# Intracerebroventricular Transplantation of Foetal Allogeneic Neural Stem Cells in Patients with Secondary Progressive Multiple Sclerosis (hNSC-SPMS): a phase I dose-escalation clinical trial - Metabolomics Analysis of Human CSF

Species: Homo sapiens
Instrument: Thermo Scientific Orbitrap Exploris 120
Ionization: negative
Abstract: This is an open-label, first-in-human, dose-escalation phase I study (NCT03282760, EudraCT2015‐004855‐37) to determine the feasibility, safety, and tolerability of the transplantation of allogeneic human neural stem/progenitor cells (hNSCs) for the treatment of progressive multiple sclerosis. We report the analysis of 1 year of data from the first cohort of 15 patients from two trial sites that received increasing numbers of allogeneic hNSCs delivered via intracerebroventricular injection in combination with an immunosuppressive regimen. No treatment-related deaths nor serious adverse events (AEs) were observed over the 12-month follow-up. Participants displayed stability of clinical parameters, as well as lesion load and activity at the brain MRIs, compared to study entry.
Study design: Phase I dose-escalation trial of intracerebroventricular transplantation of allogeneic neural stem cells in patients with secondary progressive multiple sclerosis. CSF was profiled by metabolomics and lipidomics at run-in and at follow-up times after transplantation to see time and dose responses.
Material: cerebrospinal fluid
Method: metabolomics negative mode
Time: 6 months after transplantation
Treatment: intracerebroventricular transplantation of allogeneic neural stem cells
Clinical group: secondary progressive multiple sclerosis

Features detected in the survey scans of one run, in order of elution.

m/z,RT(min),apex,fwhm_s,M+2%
277.0753,1.84,8.6e4,1,-
197.1183,1.84,8.1e4,4,-
167.0201,1.84,1.4e6,1,-
230.1398,1.84,9.9e5,1,-
285.1344,1.84,7.9e5,1,-
262.1660,1.84,4.5e5,1,-
229.0381,1.84,3.8e5,1,-
103.0401,1.84,3.4e5,23,-
170.1187,1.84,3.3e5,1,-
94.9806,1.84,1.7e5,1,-
237.0441,1.84,1.1e5,2,-
209.0819,1.84,1.1e5,2,-
253.1075,1.84,1.0e5,2,-
369.1741,1.84,1.0e5,3,-
112.9880,1.84,7.4e4,9,-
243.1601,1.85,1.2e6,1,-
87.0088,1.85,1.6e5,10,-
255.1602,1.85,1.6e5,2,-
115.0401,1.85,1.6e5,23,-
211.0612,1.85,1.4e5,2,-
257.1394,1.85,1.1e5,5,-
122.0247,1.85,7.7e4,7,-
117.0557,1.85,7.4e4,4,-
162.0561,1.85,4.4e5,1,-
225.0077,1.85,2.7e5,1,-
249.1529,1.85,2.1e5,1,-
175.0796,1.85,1.5e5,4,-
225.1244,1.85,1.4e5,1,-
355.0285,1.85,9.8e4,3,-
231.0876,1.85,6.9e4,2,-
201.1133,1.86,2.6e5,1,-
211.1339,1.86,9.4e4,4,-
163.0765,1.86,8.9e4,2,-
325.1480,1.86,7.4e4,2,-
185.1183,1.86,1.1e6,1,-
126.9647,1.86,5.8e5,4,-
377.0217,1.86,1.7e5,4,-
281.0882,1.86,1.5e5,6,-
381.0475,1.86,1.1e5,4,-
449.1500,1.86,8.0e4,1,-
447.1344,1.87,1.3e6,1,-
175.0616,1.87,5.1e5,1,-
78.9189,1.87,3.6e5,2,-
162.0197,1.87,2.1e5,1,-
353.0316,1.87,1.8e5,4,-
297.1342,1.87,1.5e5,2,-
160.9355,1.87,1.2e5,12,-
356.0163,1.87,1.2e5,5,-
241.1080,1.87,1.2e5,2,-
355.0185,1.87,1.0e5,5,-
267.1603,1.87,9.4e4,3,-
237.1132,1.87,7.9e4,2,-
223.1008,1.87,7.6e4,5,-
177.0953,1.87,7.6e4,4,-
233.1033,1.87,7.3e4,1,-
155.0826,1.87,7.1e4,3,-
367.0317,1.87,6.9e4,4,-
221.0671,1.87,8.3e5,6,-
300.0982,1.87,7.6e5,6,-
132.8679,1.87,5.6e5,2,-
286.0826,1.87,4.4e5,6,-
201.1496,1.87,3.1e5,2,-
300.0435,1.87,2.9e5,4,-
302.0733,1.87,2.7e5,6,-
153.0557,1.87,1.5e5,1,-
222.0666,1.87,1.0e5,5,-
377.0761,1.87,8.6e4,4,-
283.1187,1.87,6.8e4,2,-
149.0096,1.87,3.9e5,1,-
276.0538,1.87,3.9e5,6,36
182.0354,1.87,2.2e5,1,-
339.0029,1.87,2.1e5,6,-
338.0602,1.87,1.2e5,7,-
91.0220,1.88,2.0e5,5,-
482.2612,1.88,1.6e5,1,-
267.0725,1.88,1.6e5,6,-
141.0921,1.88,1.1e5,2,-
264.1580,1.88,9.7e4,1,-
375.2752,1.88,7.3e4,9,-
259.1551,1.88,6.4e4,5,-
121.0295,1.88,7.3e5,1,-
324.1792,1.88,1.7e5,1,-
310.1636,1.88,1.7e5,1,-
279.0482,1.88,1.0e5,5,-
237.1166,1.88,9.8e4,2,-
327.1637,1.88,9.5e4,2,-
403.2337,1.88,8.3e4,1,-
283.1551,1.88,8.2e4,1,-
82.9541,1.88,7.9e4,6,-
523.1343,1.88,7.3e4,12,-
307.1039,1.89,1.1e6,1,-
129.0921,1.89,8.2e5,1,-
225.0076,1.89,6.5e5,2,-
297.0751,1.89,5.4e5,1,-
262.0979,1.89,3.9e5,1,-
253.1445,1.89,3.5e5,2,-
194.9058,1.89,1.3e5,6,-
297.0654,1.89,1.2e5,7,-
226.0072,1.89,1.1e5,1,-
185.1003,1.89,9.1e4,1,-
329.2333,1.89,8.4e4,2,-
99.0452,1.89,7.7e4,11,-
163.0399,1.89,6.4e4,6,-
225.1496,1.89,2.7e5,1,-
321.0808,1.89,2.7e5,6,-
320.1902,1.89,2.0e5,1,-
301.1025,1.89,1.9e5,5,-
209.1547,1.89,1.2e5,1,-
587.3075,1.89,1.0e5,2,-
227.0045,1.89,9.1e4,1,-
171.0663,1.89,6.7e4,8,-
387.2023,1.89,6.3e4,4,-
118.0298,1.90,8.7e4,1,-
233.0461,1.90,8.5e4,2,-
227.1653,1.90,7.9e4,3,-
199.1340,1.90,3.2e5,5,-
136.0166,1.90,2.7e5,1,-
267.1239,1.91,3.2e5,1,-
102.9568,1.91,1.6e5,12,-
445.1380,1.91,8.4e4,4,-
104.9539,1.91,8.2e4,6,-
317.1606,1.91,7.1e4,6,-
135.0452,1.91,3.5e5,3,-
218.0822,1.91,3.1e5,1,-
263.1321,1.91,7.5e4,1,-
366.1624,1.91,6.6e4,2,-
182.9886,1.92,1.1e6,1,-
461.1161,1.92,6.8e5,20,-
283.1374,1.92,1.1e5,1,-
122.0248,1.92,6.7e4,4,-
279.0126,1.92,9.5e5,1,-
301.0057,1.92,9.3e5,1,-
226.0247,1.92,6.5e5,1,-
471.1333,1.92,4.6e5,2,-
278.0151,1.92,3.8e5,1,-
373.0452,1.92,2.9e5,1,-
288.0438,1.92,2.6e5,1,-
289.0415,1.92,2.3e5,1,-
345.0498,1.92,1.6e5,9,-
305.1605,1.92,8.7e4,2,-
357.0139,1.92,8.3e4,5,-
224.8035,1.92,7.3e4,3,-
253.0933,1.92,2.1e5,11,-
375.0243,1.92,1.6e5,2,-
130.9312,1.92,7.6e4,5,-
745.1374,1.92,7.1e4,2,-
150.0092,1.93,1.2e6,1,-
151.0065,1.93,1.1e6,1,-
91.0220,1.93,5.4e5,1,-
469.1720,1.93,4.6e5,2,-
212.0459,1.93,4.4e5,1,-
158.0373,1.93,4.3e5,2,-
353.0136,1.93,4.1e5,2,-
309.1381,1.93,3.5e5,1,-
395.1353,1.93,3.4e5,1,-
156.9909,1.93,3.0e5,12,-
235.1191,1.93,2.8e5,1,-
313.1145,1.93,2.6e5,8,-
125.9003,1.93,2.5e5,4,-
329.1970,1.93,2.2e5,3,-
74.9908,1.93,2.1e5,1,-
335.0212,1.93,1.4e5,5,-
559.3824,1.93,1.2e5,1,-
273.0751,1.93,1.0e5,7,-
238.1017,1.93,9.6e4,9,-
121.9441,1.93,8.2e4,4,-
124.0404,1.93,7.3e4,16,-
297.0748,1.93,1.2e6,1,-
307.1585,1.93,9.4e5,1,-
311.0902,1.93,6.6e5,2,-
521.1372,1.93,2.9e5,18,-
355.0107,1.93,2.5e5,1,-
193.0870,1.93,2.1e5,2,-
391.1947,1.93,1.9e5,2,-
295.0859,1.93,1.8e5,9,-
167.0201,1.93,1.8e5,3,-
93.0013,1.93,1.2e5,2,-
147.0187,1.93,9.4e4,6,-
163.9415,1.93,9.1e4,6,-
403.3064,1.93,8.7e4,9,-
655.1590,1.93,8.6e4,13,-
317.0371,1.93,7.2e4,2,-
262.0979,1.94,6.5e5,1,-
237.0620,1.94,5.2e5,1,-
309.1530,1.94,1.9e5,2,-
177.0408,1.94,1.8e5,1,-
271.1551,1.94,1.4e5,3,-
136.8618,1.94,1.4e5,3,-
375.1660,1.94,1.2e5,2,-
232.7639,1.94,1.2e5,5,-
445.0848,1.94,1.0e5,16,-
127.0013,1.94,1.3e6,10,-
300.0256,1.94,8.8e5,2,-
222.1211,1.94,8.7e5,11,-
181.0358,1.94,6.3e5,1,-
601.3231,1.94,4.1e5,1,-
227.0413,1.94,3.9e5,1,-
462.1157,1.94,2.0e5,18,-
325.2022,1.94,6.5e4,2,-
291.0158,1.95,1.1e6,1,-
